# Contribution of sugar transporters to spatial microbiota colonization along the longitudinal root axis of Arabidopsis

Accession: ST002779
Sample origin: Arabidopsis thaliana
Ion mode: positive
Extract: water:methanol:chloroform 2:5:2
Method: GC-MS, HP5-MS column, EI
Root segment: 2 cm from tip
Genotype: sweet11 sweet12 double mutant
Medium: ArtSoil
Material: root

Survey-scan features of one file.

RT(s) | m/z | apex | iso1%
321 | 228.0 | 1.8e3 | -
322 | 101.0 | 3.7e3 | -
323 | 203.0 | 1.6e3 | -
323 | 267.0 | 4.6e3 | 21
323 | 251.0 | 4.4e3 | -
323 | 140.0 | 2.4e3 | -
323 | 179.0 | 2.3e3 | -
324 | 249.0 | 1.2e4 | 27
324 | 160.0 | 1.0e4 | -
324 | 193.0 | 7.3e3 | 17
324 | 174.0 | 6.8e3 | -
324 | 159.0 | 5.2e3 | -
324 | 124.9 | 4.1e3 | -
324 | 95.0 | 3.8e3 | -
324 | 161.0 | 3.2e3 | -
324 | 85.0 | 2.7e3 | -
324 | 145.0 | 2.4e3 | -
324 | 162.9 | 1.8e3 | -
324 | 234.9 | 1.8e3 | -
324 | 117.0 | 8.0e3 | -
324 | 115.0 | 5.4e3 | -
324 | 247.0 | 3.4e3 | -
324 | 173.0 | 1.6e3 | -
324 | 146.1 | 6.3e3 | -
326 | 99.0 | 2.3e3 | -
327 | 132.0 | 8.6e3 | -
328 | 121.0 | 2.2e3 | 16
330 | 111.0 | 1.7e3 | -
330 | 170.0 | 1.6e3 | 20
330 | 155.0 | 8.1e3 | 18
330 | 81.0 | 7.1e3 | -
331 | 235.1 | 8.4e3 | 24
331 | 250.0 | 1.4e3 | -
331 | 117.0 | 1.1e4 | -
333 | 128.0 | 6.6e3 | -
333 | 83.0 | 2.0e3 | -
333 | 85.0 | 1.8e3 | -
333 | 129.0 | 1.5e3 | -
335 | 95.0 | 1.4e3 | -
335 | 84.1 | 3.2e3 | -
336 | 209.0 | 2.0e3 | -
337 | 193.0 | 3.7e3 | -
337 | 178.9 | 1.6e3 | -
337 | 265.0 | 1.2e4 | 27
337 | 133.0 | 9.3e3 | -
337 | 249.0 | 8.3e3 | -
337 | 191.0 | 7.5e3 | -
337 | 250.9 | 2.9e3 | -
337 | 205.0 | 2.8e3 | -
337 | 125.0 | 2.7e3 | -
337 | 249.9 | 2.5e3 | -
337 | 177.0 | 2.0e3 | -
337 | 192.0 | 1.8e3 | -
337 | 285.0 | 1.7e3 | -
338 | 253.0 | 1.7e3 | 23
338 | 307.0 | 3.5e3 | 15
339 | 104.0 | 1.3e4 | -
339 | 89.0 | 1.1e4 | -
339 | 119.0 | 8.1e3 | -
341 | 146.1 | 4.2e3 | -
342 | 159.9 | 2.2e3 | 19
343 | 221.0 | 1.4e3 | -
343 | 167.0 | 3.1e3 | 21
343 | 155.0 | 2.2e3 | 17
343 | 163.0 | 1.9e3 | -
343 | 137.0 | 1.7e3 | -
343 | 220.0 | 1.7e3 | -
343 | 212.0 | 1.5e3 | -
344 | 299.0 | 1.4e3 | 33
344 | 113.0 | 3.4e3 | -
345 | 84.0 | 1.5e3 | -
345 | 111.0 | 1.6e3 | -
347 | 98.1 | 5.2e3 | -
347 | 83.1 | 2.5e3 | -
347 | 99.1 | 5.7e3 | -
347 | 87.0 | 4.3e3 | -
347 | 129.1 | 4.0e3 | -
347 | 71.1 | 3.8e3 | -
349 | 251.0 | 3.4e3 | -
349 | 206.1 | 6.8e3 | -
349 | 86.0 | 5.4e3 | -
349 | 220.1 | 2.9e3 | -
349 | 104.0 | 2.8e3 | -
349 | 221.0 | 2.7e3 | -
349 | 101.0 | 2.6e3 | -
349 | 174.0 | 2.5e3 | -
349 | 162.1 | 2.1e3 | -
349 | 84.0 | 1.6e3 | -
349 | 190.0 | 1.4e3 | -
349 | 105.0 | 3.1e3 | -
349 | 155.0 | 2.0e3 | -
349 | 116.0 | 1.7e3 | -
350 | 151.0 | 3.4e3 | -
350 | 136.0 | 8.6e3 | 16
350 | 150.0 | 6.0e3 | -
350 | 156.9 | 1.4e3 | -
351 | 175.0 | 2.3e3 | -
352 | 115.0 | 2.6e3 | -
352 | 129.0 | 2.3e3 | -
352 | 219.1 | 3.5e3 | -
